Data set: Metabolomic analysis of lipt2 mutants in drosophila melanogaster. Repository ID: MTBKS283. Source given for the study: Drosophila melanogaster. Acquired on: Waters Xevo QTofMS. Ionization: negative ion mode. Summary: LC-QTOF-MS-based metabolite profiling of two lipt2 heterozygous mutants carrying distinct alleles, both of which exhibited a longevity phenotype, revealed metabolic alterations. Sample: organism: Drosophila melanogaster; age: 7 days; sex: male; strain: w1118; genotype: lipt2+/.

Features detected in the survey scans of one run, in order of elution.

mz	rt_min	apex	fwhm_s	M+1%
112.987	8.64	3.8e1	20	-
202.986	8.67	3.7e1	19	-
156.992	8.72	6.9e1	25	-
141.017	8.76	2.8e2	188	-
127.001	8.76	8.3e1	180	7
426.022	8.88	1.6e2	5	13
505.990	8.89	4.6e3	9	14
506.385	8.89	2.3e2	6	-
543.950	8.89	8.3e1	12	-
524.961	8.89	4.0e1	8	-
527.973	8.90	1.8e2	13	-
507.714	8.90	2.3e1	8	-
603.964	8.91	3.7e1	6	-
313.219	8.91	1.9e1	4	-
191.021	8.92	5.7e1	10	-
603.954	8.99	3.6e1	8	-
142.019	9.00	2.0e1	6	-
618.933	9.03	3.2e1	6	-
528.969	9.04	1.6e1	5	-
558.900	9.05	2.8e1	13	-
203.131	9.06	6.1e1	4	-
744.080	9.07	5.6e1	6	-
744.092	9.09	4.4e1	6	51
142.975	9.18	3.0e1	6	-
119.036	9.20	4.2e1	6	-
142.019	9.34	1.8e1	12	-
112.987	9.40	3.5e1	29	-
170.078	9.40	2.1e1	8	-
170.085	9.41	2.2e1	5	-
283.091	9.56	2.1e1	4	-
142.020	9.59	1.9e1	7	-
710.769	9.59	1.8e1	6	-
135.044	9.61	4.2e1	8	-
202.990	9.74	3.8e1	6	-
112.985	9.76	3.9e1	23	-
142.023	9.76	2.0e1	7	-
217.004	9.79	1.2e2	117	-
209.082	9.81	2.1e1	6	-
142.022	10.00	2.1e1	17	-
142.019	10.04	1.8e1	5	-
784.147	10.16	4.1e1	4	-
209.080	10.35	1.8e1	8	-
142.977	10.39	2.9e1	22	-
142.023	10.39	1.6e1	4	-
142.021	10.45	2.1e1	15	-
202.988	10.47	4.7e1	57	-
186.112	10.54	1.9e1	8	-
171.100	10.58	2.1e1	6	-
119.035	10.61	4.2e1	109	-
766.115	10.71	5.1e1	4	-
535.080	10.73	7.1e1	4	26
142.018	10.84	2.1e1	8	-
202.988	10.95	3.4e1	29	-
168.990	11.01	9.6e1	7	-
212.979	11.05	6.0e1	8	-
119.035	11.12	4.1e1	11	-
128.957	11.15	1.6e1	10	-
142.018	11.17	2.1e1	8	-
397.309	11.20	2.3e1	10	-
383.289	11.20	2.1e1	6	-
239.070	11.22	2.5e1	4	-
808.119	11.24	6.6e1	4	28
887.912	11.33	7.7e1	4	-
888.397	11.33	4.9e1	6	-
142.975	11.35	2.8e1	57	-
119.035	11.37	4.3e1	20	-
159.102	11.38	1.8e2	5	8
201.115	11.56	5.3e1	5	-
202.991	11.58	1.7e1	5	-
112.985	11.77	6.1e1	113	-
202.987	11.79	2.2e1	18	-
217.002	11.85	4.8e1	27	-
274.168	11.86	3.0e1	5	-
153.054	11.87	1.7e1	8	-
288.185	11.89	1.6e1	8	-
142.021	12.03	2.2e1	18	-
202.988	12.05	1.9e1	11	-
217.005	12.15	3.7e1	13	-
142.018	12.22	2.0e1	12	-
415.162	12.28	7.6e1	4	-
401.147	12.30	9.0e1	4	-
391.113	12.30	2.7e1	3	-
156.991	12.48	8.2e1	9	-
142.018	12.50	2.5e1	9	-
217.002	12.56	3.1e1	4	-
142.023	12.66	2.5e1	6	-
226.143	12.72	1.1e2	4	-
73.030	12.72	4.9e1	4	-
273.055	12.74	3.3e1	4	-
119.035	12.76	5.2e1	132	-
142.018	12.77	1.7e1	10	-
200.130	12.78	3.7e1	5	-
435.105	12.81	5.8e1	4	-
142.974	12.91	3.5e1	59	12
89.023	12.97	1.6e1	15	-
383.164	12.99	2.9e1	6	-
185.119	13.01	9.2e1	4	-
267.100	13.13	1.2e2	5	-
96.969	13.13	2.1e1	4	-
142.021	13.19	2.6e1	17	-
156.990	13.29	9.7e1	87	-
128.959	13.29	1.8e1	14	-
141.088	13.30	2.1e1	4	-
272.190	13.32	1.5e1	6	-
143.107	13.34	8.7e1	4	-
208.102	13.38	3.6e1	3	-
253.146	13.44	4.3e1	4	-
177.093	13.51	2.2e1	5	-
128.956	13.51	1.5e1	10	-
142.976	13.65	2.6e1	20	-
269.139	13.73	1.8e1	5	-
187.133	13.74	1.2e3	4	-
143.107	13.74	1.0e2	5	-
142.978	13.81	2.3e1	6	-
193.086	13.82	8.3e2	4	15
142.020	13.86	3.3e1	22	-
211.133	13.89	3.9e1	3	-
130.941	13.89	1.5e1	6	-
182.988	13.90	3.2e1	27	-
142.973	13.90	2.0e1	4	-
383.292	13.94	3.2e2	5	28
376.269	13.94	2.2e1	5	-
397.309	13.95	3.3e2	4	24
373.262	13.95	2.6e2	4	24
337.290	13.95	1.7e1	4	-
397.305	13.96	2.7e2	7	28
329.233	13.97	5.7e1	6	-
300.183	13.97	3.9e1	4	-
294.173	13.99	2.5e1	6	-
297.218	14.00	5.4e1	4	-
130.944	14.01	2.3e1	7	-
157.124	14.03	4.5e1	4	-
142.975	14.07	2.2e1	18	-
182.986	14.08	3.9e1	11	-
501.066	14.08	2.5e1	3	-
156.992	14.10	4.4e1	15	-
511.096	14.10	2.6e1	3	-
213.150	14.11	4.1e2	3	13
329.230	14.13	6.1e1	5	-
157.123	14.14	2.2e2	4	-
326.194	14.14	8.6e1	5	-
335.209	14.14	1.6e1	5	-
89.025	14.15	1.9e1	8	-
230.175	14.16	3.2e1	3	-
280.185	14.16	1.7e1	7	-
241.182	14.17	1.6e1	11	-
473.216	14.18	2.7e2	3	35
459.200	14.18	1.4e2	4	25
449.150	14.20	1.6e2	7	-
371.243	14.20	1.5e2	4	-
277.144	14.20	1.4e2	4	-
444.325	14.22	2.0e1	3	-
142.022	14.24	3.1e1	8	-
328.211	14.25	3.9e3	3	22
657.433	14.25	4.1e2	2	47
328.533	14.25	2.2e2	2	-
364.192	14.25	2.3e1	3	-
89.023	14.25	2.1e1	8	-
462.964	14.27	1.5e2	3	-
418.975	14.27	1.1e2	4	-
445.203	14.27	6.1e1	3	-
643.418	14.27	1.7e1	3	-
421.156	14.28	1.7e2	4	-
336.231	14.28	1.1e2	3	-
422.153	14.28	3.8e1	3	-
171.139	14.29	2.1e2	5	-
183.139	14.29	6.1e1	3	-
361.201	14.30	1.3e2	3	-
313.078	14.30	1.1e2	2	-
397.304	14.30	3.7e1	8	-
314.076	14.30	3.4e1	3	-
299.231	14.32	7.0e1	5	-
420.290	14.32	4.4e1	3	-
354.228	14.34	1.3e3	4	26
512.960	14.34	1.7e1	3	-
131.947	14.35	1.8e1	4	-
269.209	14.36	3.0e1	8	-
464.295	14.36	1.9e1	3	-
362.245	14.37	1.2e2	4	-
315.254	14.38	1.7e2	5	-
185.154	14.38	4.8e1	6	-
383.291	14.38	3.2e1	5	-
265.148	14.41	2.2e2	3	-
182.989	14.42	4.5e1	34	-
356.244	14.43	2.8e3	3	-
357.252	14.43	8.1e2	3	-
295.228	14.43	9.8e1	6	-
221.154	14.43	5.5e1	3	-
342.230	14.44	3.7e2	5	-
406.264	14.44	2.4e1	4	-
243.197	14.44	2.1e1	3	-
297.244	14.45	1.4e3	4	19
333.221	14.45	1.7e2	4	-
382.260	14.46	6.4e2	4	25
250.146	14.46	7.6e1	4	-
569.276	14.48	1.9e2	4	28
156.994	14.48	1.8e1	8	-
311.167	14.49	7.5e1	5	26
295.232	14.49	4.4e1	4	-
199.169	14.50	3.0e3	4	-
205.160	14.50	3.8e2	3	-
132.944	14.50	1.8e1	5	-
98.941	14.50	1.7e1	10	-
408.276	14.51	1.1e3	3	29
595.292	14.52	2.4e2	3	30
299.259	14.52	7.2e1	3	-
128.951	14.52	2.8e1	15	-
200.855	14.52	1.8e1	5	-
294.175	14.53	2.8e1	3	-
449.305	14.55	4.9e2	3	32
459.333	14.55	3.5e2	3	29
326.191	14.55	3.4e1	5	-
384.277	14.56	4.9e2	3	23
473.349	14.56	3.5e2	3	-
225.185	14.56	2.3e2	3	-
182.986	14.56	3.2e1	10	-
503.361	14.56	2.5e1	6	-
213.186	14.57	5.4e1	6	-
546.282	14.57	1.7e1	4	-
410.292	14.58	5.6e2	4	-
305.213	14.58	9.6e1	5	-
337.209	14.58	4.2e1	3	-
339.202	14.59	5.6e1	6	-
239.062	14.59	5.3e1	4	-
571.297	14.59	3.3e1	4	-
142.020	14.59	2.1e1	6	-
597.307	14.60	1.6e2	4	28
251.202	14.60	4.6e1	2	-
552.335	14.60	2.5e1	5	-
239.202	14.62	3.3e1	4	-
119.033	14.64	4.5e1	4	-
227.201	14.65	1.3e3	3	16
277.218	14.65	3.7e2	3	21
476.280	14.65	1.2e2	5	29
412.306	14.66	6.9e1	4	-
89.026	14.66	3.3e1	7	-
321.205	14.67	2.6e1	3	-
335.227	14.67	2.4e1	3	-
253.218	14.69	1.1e3	4	20
307.228	14.69	5.0e2	4	-
248.975	14.70	4.4e1	29	-
452.280	14.71	4.3e2	4	-
241.218	14.71	2.1e2	4	20
279.232	14.72	4.0e3	3	22
478.297	14.73	1.7e2	4	-
611.348	14.73	1.9e1	5	-
368.264	14.76	9.1e1	4	-
535.472	14.76	6.0e1	3	-
511.477	14.77	5.6e2	3	32
301.241	14.77	2.0e2	4	17
101.934	14.77	1.4e2	4	-
323.223	14.77	1.2e2	4	-
533.460	14.77	9.1e1	2	-
255.234	14.78	9.7e3	3	24
102.936	14.78	3.2e1	9	-
539.504	14.78	2.7e1	4	-
281.249	14.79	2.7e3	3	20
537.496	14.79	1.1e2	3	-
349.238	14.79	6.3e1	2	-
327.259	14.79	5.5e1	4	-
269.250	14.81	3.1e2	4	-
377.272	14.81	5.7e1	9	-
415.307	14.81	2.7e1	4	-
391.286	14.83	8.5e1	17	32
679.414	14.86	2.4e1	4	-
100.933	14.87	1.3e3	5	-
567.539	14.87	8.4e2	2	-
329.272	14.87	2.5e2	4	-
101.933	14.87	1.4e2	6	-
351.252	14.87	1.1e2	4	-
319.244	14.87	9.5e1	2	-
102.932	14.87	6.4e1	6	-
98.939	14.87	5.4e1	8	-
132.945	14.87	4.8e1	17	-
115.920	14.87	1.7e1	3	-
283.265	14.88	9.9e3	4	23
743.604	14.88	1.7e2	4	-
495.303	14.88	8.7e1	6	-
282.248	14.88	1.6e1	7	-
199.174	14.90	4.5e1	8	-
592.290	14.90	3.5e1	5	-
801.540	14.92	5.0e2	3	-
787.526	14.92	3.6e2	4	-
741.519	14.92	9.0e1	3	-
519.352	14.92	8.0e1	3	-
777.496	14.92	7.4e1	6	-
874.473	14.92	3.2e1	3	-
405.304	14.92	2.2e1	8	-
459.327	14.93	5.1e2	5	32
591.277	14.93	6.3e1	5	-
256.233	14.93	6.3e1	6	-
506.337	14.93	4.3e1	3	-
311.296	14.99	2.6e2	4	20
780.487	15.00	2.8e2	3	60
691.458	15.00	3.7e1	4	-
803.554	15.01	3.6e2	3	45
717.476	15.01	1.4e2	4	-
875.484	15.01	1.1e2	3	-
730.474	15.01	4.7e1	2	-
248.978	15.01	2.7e1	7	-
877.483	15.01	2.4e1	3	-
831.508	15.02	2.7e2	4	48
279.233	15.02	5.5e1	8	-
201.860	15.02	4.8e1	5	-
197.001	15.04	1.7e1	16	-
232.871	15.04	1.6e1	5	-
459.327	15.05	9.6e1	5	-
228.875	15.05	2.7e1	6	-
857.524	15.06	2.4e2	4	55
134.895	15.06	5.5e1	11	-
136.893	15.06	2.4e1	4	-
769.508	15.07	3.0e2	3	47
782.500	15.07	1.7e2	4	55
232.868	15.07	2.3e1	6	-
807.512	15.08	1.6e2	4	27
693.460	15.08	3.2e1	4	-
591.278	15.09	2.3e2	4	54
732.482	15.09	3.2e1	5	-
719.489	15.11	1.9e2	4	48
833.518	15.12	3.2e2	3	44
758.502	15.12	1.6e2	3	43
142.016	15.13	1.6e1	6	-
745.507	15.14	4.6e2	4	44
859.540	15.14	2.1e2	4	-
845.433	15.14	1.2e2	3	-
927.532	15.14	1.7e1	6	-
200.858	15.15	2.7e2	12	-
230.869	15.15	2.5e2	12	-
161.913	15.15	9.6e1	11	-
231.868	15.15	5.8e1	11	-
861.549	15.15	2.9e1	4	-
771.519	15.16	4.9e2	3	43
784.516	15.16	1.5e2	4	42
496.310	15.16	9.3e1	4	-
100.933	15.18	1.6e3	4	12
130.943	15.18	1.3e3	4	13
497.302	15.18	1.2e2	4	-
128.948	15.18	8.9e1	4	-
451.357	15.18	4.0e1	4	-
61.989	15.18	1.7e1	4	-
806.486	15.18	1.6e1	5	-
459.331	15.19	2.7e2	3	35
479.352	15.19	9.4e1	4	33
98.939	15.19	8.6e1	4	-
199.171	15.19	7.0e1	6	-
89.023	15.19	5.5e1	10	-
480.366	15.19	4.4e1	9	-
449.308	15.19	2.4e1	5	-
115.919	15.19	2.2e1	4	-
612.400	15.20	3.3e1	5	-
516.407	15.20	2.6e1	3	-
831.430	15.20	2.5e1	4	-
491.362	15.20	2.4e1	6	-
279.233	15.23	5.1e1	10	-
527.410	15.23	3.0e1	3	-
541.411	15.25	5.5e1	3	-
281.248	15.25	3.1e1	8	-
760.512	15.26	6.0e1	4	-
735.488	15.26	1.7e1	4	-
861.555	15.27	4.4e1	5	52
808.515	15.27	2.3e1	3	-
786.536	15.28	1.9e2	4	50
854.518	15.29	1.5e1	3	-
281.249	15.30	3.2e1	6	-
284.271	15.32	4.5e1	16	-
812.550	15.33	3.3e1	4	-
631.481	15.33	1.8e1	5	-
367.362	15.35	5.6e1	3	-
507.354	15.35	5.1e1	6	-
699.481	15.35	2.9e1	8	48
748.512	15.36	9.8e1	4	70
491.365	15.36	2.7e1	7	-
91.003	15.36	1.6e1	4	-
762.531	15.37	1.2e2	4	41
660.462	15.37	1.0e2	3	-
736.498	15.39	1.1e2	3	-
838.567	15.39	2.3e1	4	-
686.481	15.41	3.8e2	4	44
788.551	15.41	3.0e2	5	44
774.534	15.41	2.2e2	4	50
842.531	15.43	1.8e1	5	-
555.431	15.44	2.3e1	6	-
284.273	15.46	2.3e1	6	-
800.550	15.47	1.7e2	5	64
712.494	15.48	6.7e2	4	45
814.563	15.48	2.2e2	4	51
780.477	15.48	2.1e1	5	-
281.248	15.49	1.6e1	8	-
828.589	15.53	2.2e1	5	-
738.508	15.54	8.8e2	4	47
840.579	15.54	2.2e2	4	47
826.563	15.54	1.9e2	4	46
119.034	15.55	3.0e1	20	-
130.944	15.58	1.8e2	4	13
523.442	15.58	1.8e2	4	38
509.421	15.58	9.2e1	4	31
101.934	15.58	3.2e1	4	-
99.006	15.58	2.0e1	5	-
100.934	15.60	2.0e2	4	-
256.234	15.60	1.8e1	8	-
